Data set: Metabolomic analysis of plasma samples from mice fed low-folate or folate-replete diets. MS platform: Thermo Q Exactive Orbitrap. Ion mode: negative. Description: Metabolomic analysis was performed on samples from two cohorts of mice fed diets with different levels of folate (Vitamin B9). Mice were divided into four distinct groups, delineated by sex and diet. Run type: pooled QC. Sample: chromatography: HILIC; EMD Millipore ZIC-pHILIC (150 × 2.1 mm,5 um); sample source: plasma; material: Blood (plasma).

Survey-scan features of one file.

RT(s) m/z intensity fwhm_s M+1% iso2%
516 150.887 1.2e5 8 - -
516 290.906 1.1e5 12 - -
516 270.798 1.0e5 7 - -
516 259.921 9.8e4 9 - -
516 304.017 9.1e4 11 - -
516 152.884 8.6e4 9 - -
516 266.804 8.5e4 7 - -
516 269.901 8.0e4 8 - -
516 159.846 7.8e4 9 - -
516 198.089 7.8e4 9 - -
516 650.141 7.0e4 8 53 57
516 162.843 6.8e4 9 - -
516 440.873 6.5e4 9 - -
516 277.932 6.3e4 11 - -
516 361.975 6.2e4 9 - -
516 260.918 6.0e4 9 - -
516 164.840 5.8e4 9 - -
516 108.902 4.9e4 7 - -
516 421.931 4.9e4 8 - -
516 388.879 4.6e4 9 - -
516 154.881 4.3e4 7 - -
516 348.877 3.9e4 14 - -
516 144.870 3.2e4 7 - -
516 272.796 3.2e4 6 - -
516 151.052 3.0e4 6 - -
516 379.910 2.7e4 6 - -
516 193.816 2.5e4 11 - -
516 110.926 2.5e4 5 - -
516 311.125 2.4e4 5 - -
516 389.879 2.2e4 7 - -
516 141.056 2.2e4 19 - -
516 319.990 2.2e4 5 - -
516 196.903 2.2e4 8 - -
516 140.036 2.0e4 15 - -
517 161.843 8.4e4 11 - -
517 329.153 8.1e4 8 - -
517 417.181 7.8e4 9 - -
517 363.972 7.5e4 8 - -
517 306.014 5.8e4 12 - -
517 146.867 5.3e4 6 - -
517 210.843 4.8e4 7 - -
517 203.093 4.8e4 8 - -
517 173.010 4.7e4 13 - -
517 380.906 4.6e4 11 - -
517 419.934 4.5e4 7 - -
517 230.904 4.4e4 7 - -
517 163.840 4.3e4 6 - -
517 372.865 4.1e4 8 - -
517 284.775 3.7e4 7 - -
517 212.840 3.3e4 5 - -
517 110.899 3.1e4 8 - -
517 479.889 3.0e4 5 - -
517 74.962 3.0e4 13 - -
517 439.877 3.0e4 11 - -
517 166.836 2.8e4 6 - -
517 126.904 2.6e4 6 - -
517 135.895 2.5e4 8 - -
517 331.150 2.4e4 7 - -
517 334.914 2.2e4 7 - -
517 179.842 2.1e4 8 - -
517 83.025 1.8e4 15 - -
517 154.051 1.6e4 9 - -
518 96.922 1.1e5 9 - -
518 152.872 5.9e4 8 - -
518 99.009 4.5e4 15 - -
518 285.062 2.8e4 7 - -
518 139.052 2.6e4 20 - -
518 437.905 2.4e4 7 - -
518 269.103 1.6e4 9 - -
519 318.011 6.3e4 7 - -
519 260.981 4.6e4 24 - -
519 256.913 3.1e4 14 - -
519 221.806 2.5e4 32 - -
519 315.884 2.4e4 12 - -
519 212.076 2.3e4 9 - -
519 164.984 2.0e4 7 - -
519 184.962 1.9e4 18 - -
519 228.000 1.7e4 12 - -
521 217.808 5.6e4 40 - -
521 175.829 5.3e4 25 - -
521 222.805 4.9e4 37 - -
521 258.983 4.4e4 24 - -
521 230.917 3.0e4 5 - -
521 136.041 2.1e4 25 - -
522 218.811 1.3e5 39 - -
522 215.812 7.5e4 40 - -
522 418.967 4.7e4 8 - -
522 180.927 3.2e4 5 - -
522 92.022 2.6e4 31 - -
522 420.963 2.4e4 7 - -
522 139.077 1.9e4 8 - -
522 227.129 1.8e4 17 - -
522 160.062 1.7e4 7 - -
523 116.973 5.4e4 7 - -
523 128.973 3.4e4 8 - -
523 298.914 3.0e4 9 - -
523 215.047 2.9e4 7 - -
523 118.970 2.8e4 6 - -
523 280.104 2.7e4 14 - -
523 215.117 2.4e4 24 - -
523 280.904 1.9e4 7 - -
524 255.823 1.3e5 6 - -
524 257.820 1.3e5 6 - -
524 217.812 5.9e4 30 - -
524 297.823 5.5e4 5 - -
524 259.817 3.8e4 7 - -
524 228.932 3.7e4 11 - -
524 299.821 3.6e4 5 - -
524 284.268 2.8e4 143 - -
524 178.823 2.8e4 24 - -
524 425.064 2.3e4 8 - -
524 206.950 2.1e4 13 - -
524 204.914 2.0e4 12 - -
525 126.056 2.6e4 48 - -
525 107.050 2.0e4 27 - -
525 326.995 1.7e4 9 - -
527 218.806 9.2e4 38 - -
527 219.810 7.1e4 39 - -
527 275.000 4.6e4 14 - -
527 382.990 4.4e4 12 - -
527 377.143 2.5e4 15 - -
527 178.007 2.5e4 7 - -
527 250.948 2.1e4 11 - -
527 372.986 2.0e4 6 - -
528 216.811 1.2e5 39 - -
528 176.010 6.5e4 9 - -
528 217.019 2.7e4 17 - -
528 201.039 2.5e4 11 - -
528 322.969 2.4e4 11 - -
528 276.997 2.4e4 18 - -
528 494.118 2.3e4 11 - -
528 144.046 2.2e4 74 - -
528 151.052 2.1e4 18 - -
528 312.012 1.7e4 7 - -
529 173.832 1.2e5 25 - -
529 171.835 1.1e5 7 - -
529 308.099 5.0e4 14 - -
529 222.810 4.6e4 35 - -
529 329.140 4.4e4 9 - -
529 284.034 3.4e4 9 - -
529 220.813 3.4e4 35 - -
529 294.013 3.2e4 15 - -
529 807.200 3.0e4 13 - -
529 257.911 2.7e4 9 - -
529 82.961 2.7e4 164 - -
529 220.937 2.5e4 26 - -
529 251.166 2.1e4 7 - -
529 305.012 1.9e4 11 - -
529 166.047 1.8e4 7 - -
529 366.036 1.8e4 8 - -
529 122.073 1.6e4 8 - -
530 259.092 1.3e5 7 - -
530 253.915 1.3e5 8 - -
530 292.017 1.3e5 9 - -
530 127.898 1.2e5 56 - -
530 200.054 1.0e5 8 - -
530 212.055 7.5e4 9 - -
530 255.913 7.2e4 9 - -
530 214.811 7.0e4 40 - -
530 186.039 3.7e4 8 - -
530 307.095 3.3e4 8 - -
530 264.102 2.8e4 5 - -
530 245.998 2.2e4 8 - -
530 257.034 2.1e4 8 - -
530 502.049 1.9e4 6 - -
530 117.056 1.9e4 17 - -
530 211.135 1.6e4 12 - -
530 224.806 1.6e4 15 - -
531 251.918 9.4e4 8 - -
531 200.042 3.0e4 8 - -
531 213.187 2.3e4 24 - -
531 340.071 2.2e4 8 - -
531 287.002 1.7e4 20 - -
532 215.024 5.5e4 11 - -
532 295.103 5.1e4 9 - -
532 158.044 2.8e4 8 - -
532 355.099 2.4e4 13 - -
532 306.101 2.3e4 12 - -
532 369.994 2.2e4 8 - -
532 102.028 1.9e4 7 - -
532 195.906 1.7e4 17 - -
534 74.025 8.5e4 12 - -
534 271.103 6.1e4 8 - -
534 284.030 3.4e4 6 - -
534 72.009 2.7e4 13 - -
534 155.083 2.6e4 34 - -
534 282.253 2.3e4 26 - -
534 168.059 2.1e4 20 - -
534 214.949 1.7e4 13 - -
535 176.045 1.2e5 20 - -
535 177.041 4.6e4 34 - -
535 185.056 4.2e4 18 - -
535 154.056 3.0e4 8 - -
535 100.004 2.5e4 22 - -
535 331.114 2.4e4 12 - -
535 365.151 2.0e4 8 - -
535 125.097 1.9e4 18 - -
536 197.023 1.3e5 12 - -
536 242.080 1.2e5 12 - -
536 155.060 5.8e4 15 - -
536 192.989 5.6e4 13 - -
536 110.073 5.0e4 14 - -
536 162.077 4.2e4 18 - -
536 226.049 3.8e4 11 - -
536 342.135 2.7e4 51 - -
536 188.021 2.7e4 9 - -
536 161.010 2.5e4 7 - -
536 111.009 2.4e4 5 - -
536 152.072 1.8e4 22 - -
537 328.118 5.4e4 12 - -
537 125.061 2.3e4 310 - -
537 78.959 1.9e4 11 - -
537 382.105 1.6e4 9 - -
537 192.037 1.6e4 8 - -
538 283.114 1.3e5 8 - -
538 341.151 1.1e5 12 - -
538 224.066 8.8e4 12 - -
538 152.044 8.7e4 12 - -
538 387.166 6.7e4 8 - -
538 137.036 6.1e4 33 - -
538 383.101 5.3e4 8 - -
538 319.107 4.2e4 12 - -
538 198.050 4.1e4 11 - -
538 118.080 4.0e4 8 - -
538 258.009 3.2e4 9 - -
538 304.028 3.1e4 7 - -
538 152.996 2.7e4 7 - -
538 406.006 2.7e4 13 - -
538 95.005 1.6e4 21 - -
540 212.066 1.2e5 11 - -
540 439.150 1.2e5 13 24 -
540 162.071 9.2e4 18 - -
540 343.138 6.9e4 22 - -
540 154.056 3.3e4 13 - -
540 118.041 2.8e4 45 - -
540 353.091 2.7e4 7 - -
540 299.026 2.7e4 9 - -
540 514.059 2.6e4 9 - -
540 436.082 2.5e4 7 - -
540 341.089 2.4e4 6 - -
540 141.067 2.1e4 25 - -
540 154.052 1.9e4 8 - -
540 411.091 1.7e4 9 - -
540 309.183 1.6e4 11 - -
541 328.028 5.4e4 13 - -
541 159.067 4.9e4 153 - -
541 174.963 2.8e4 18 - -
541 72.017 2.3e4 14 - -
542 268.104 5.8e4 8 - -
542 136.052 3.3e4 20 - -
542 227.116 2.7e4 9 - -
542 221.908 2.7e4 5 - -
542 153.067 2.0e4 54 - -
543 223.905 3.1e4 9 - -
543 131.046 2.6e4 6 - -
543 111.008 2.4e4 13 - -
543 251.166 2.1e4 9 - -
544 191.057 6.2e4 105 - -
544 258.048 2.8e4 19 - -
544 386.183 2.8e4 38 - -
544 285.035 2.6e4 32 - -
544 322.969 1.9e4 11 - -
545 239.023 7.7e4 33 - -
545 260.058 4.0e4 32 - -
545 210.081 2.6e4 13 - -
545 194.119 2.6e4 63 - -
545 441.960 2.5e4 6 - -
545 173.082 2.2e4 6 - -
545 299.099 2.1e4 11 - -
545 241.072 2.1e4 31 - -
545 414.877 1.8e4 7 - -
545 184.098 1.8e4 12 - -
545 160.062 1.6e4 15 - -
547 187.062 7.5e4 98 - -
547 242.052 6.6e4 28 - -
547 170.083 5.1e4 33 - -
547 227.794 4.3e4 32 - -
547 201.038 3.7e4 14 - -
547 203.002 3.3e4 28 - -
547 520.934 3.1e4 34 - -
547 279.164 3.1e4 13 - -
547 385.117 3.1e4 15 - -
547 278.982 2.9e4 22 - -
547 224.093 2.6e4 104 - -
547 376.968 2.3e4 17 - -
547 140.011 2.3e4 18 - -
547 150.002 2.2e4 81 - -
547 149.010 2.2e4 34 - -
547 366.036 1.9e4 17 - -
548 221.013 8.3e4 30 - -
548 125.025 8.1e4 24 - -
548 442.957 7.7e4 35 35 -
548 234.042 5.8e4 14 - -
548 541.071 4.6e4 17 - -
548 218.950 4.3e4 20 - -
548 139.985 4.0e4 20 - -
548 383.066 3.7e4 12 - -
548 381.103 3.7e4 11 - -
548 370.989 3.1e4 31 - -
548 127.021 3.0e4 8 - -
548 244.083 2.6e4 22 - -
548 571.040 2.4e4 11 - -
548 277.034 2.3e4 13 - -
548 146.962 2.2e4 14 - -
548 188.057 2.1e4 15 - -
548 297.244 1.9e4 14 - -
549 349.163 1.2e5 20 25 -
549 437.989 1.0e5 13 - -
549 148.992 1.0e5 32 - -
549 516.963 9.2e4 13 24 -
549 248.058 8.5e4 19 - -
549 149.046 8.0e4 19 - -
549 401.077 7.8e4 11 - -
549 215.056 7.6e4 74 - -
549 302.136 6.4e4 11 - -
549 390.145 6.2e4 32 - -
549 284.032 5.2e4 21 - -
549 307.085 5.0e4 12 - -
549 184.062 4.4e4 51 - -
549 462.098 4.0e4 20 - -
549 120.997 3.8e4 37 - -
549 97.030 3.7e4 35 - -
549 471.080 3.7e4 12 - -
549 244.119 3.5e4 24 - -
549 449.055 3.3e4 30 - -
549 498.952 3.1e4 20 - -
549 127.002 2.9e4 25 - -
549 187.042 2.9e4 17 - -
549 262.969 2.7e4 24 - -
549 83.012 2.7e4 32 - -
549 247.064 2.6e4 12 - -
549 527.032 2.3e4 9 - -
549 242.177 1.9e4 13 - -
549 158.979 1.6e4 5 - -
550 417.190 1.1e5 19 22 -
550 473.240 1.0e5 22 28 -
550 280.980 8.9e4 26 - -
550 444.087 6.9e4 12 - -
550 83.014 6.4e4 15 - -
550 261.060 5.7e4 13 - -
550 238.128 5.3e4 34 - -
550 420.975 5.1e4 11 - -
550 204.057 2.8e4 31 - -
550 269.088 2.7e4 15 - -
550 515.966 2.4e4 9 - -
550 214.073 1.6e4 9 - -
551 205.053 1.0e5 34 - -
551 294.180 7.9e4 104 - -
551 265.148 7.6e4 109 - -
551 189.077 7.5e4 28 - -
551 307.115 6.5e4 12 - -
551 221.155 6.5e4 30 - -
551 265.020 6.1e4 21 - -
551 145.055 6.0e4 12 - -
551 523.061 5.0e4 9 - -
551 342.997 3.8e4 18 - -
551 179.002 3.3e4 15 - -
551 549.057 2.9e4 18 - -
551 300.987 2.7e4 18 - -
551 418.173 2.5e4 26 - -
553 215.093 5.8e4 28 - -
553 244.991 5.0e4 9 - -
553 311.169 4.1e4 20 - -
553 300.113 3.5e4 15 - -
553 261.047 3.0e4 7 - -
553 125.061 1.9e4 8 - -
553 149.061 1.8e4 36 - -
554 329.125 7.6e4 85 - -
554 181.029 6.8e4 18 - -
554 367.082 6.6e4 12 - -
554 403.104 5.3e4 7 - -
554 187.109 4.5e4 13 - -
554 231.088 4.1e4 44 - -
554 99.045 4.1e4 24 - -
554 72.993 3.5e4 20 - -
554 145.108 3.4e4 6 - -
554 396.167 3.2e4 37 - -
554 210.114 2.4e4 11 - -
554 184.962 2.3e4 166 - -
554 285.135 2.3e4 26 - -
555 173.046 1.2e5 95 - -
555 249.047 7.2e4 9 - -
555 321.081 6.2e4 20 - -
555 175.062 6.0e4 95 - -
555 213.050 5.9e4 11 - -
555 156.067 5.5e4 55 - -
555 385.093 5.1e4 7 - -
555 108.013 5.0e4 12 - -
555 277.145 4.1e4 102 - -
555 227.053 3.9e4 6 - -
555 317.001 3.7e4 26 - -
555 94.984 3.3e4 19 - -
555 219.088 2.5e4 25 - -
555 329.098 2.2e4 6 - -
555 227.104 2.2e4 13 - -
555 299.025 2.0e4 7 - -
556 235.032 7.8e4 11 - -
556 201.077 6.7e4 51 - -
556 227.065 6.3e4 11 - -
556 529.059 5.4e4 9 - -
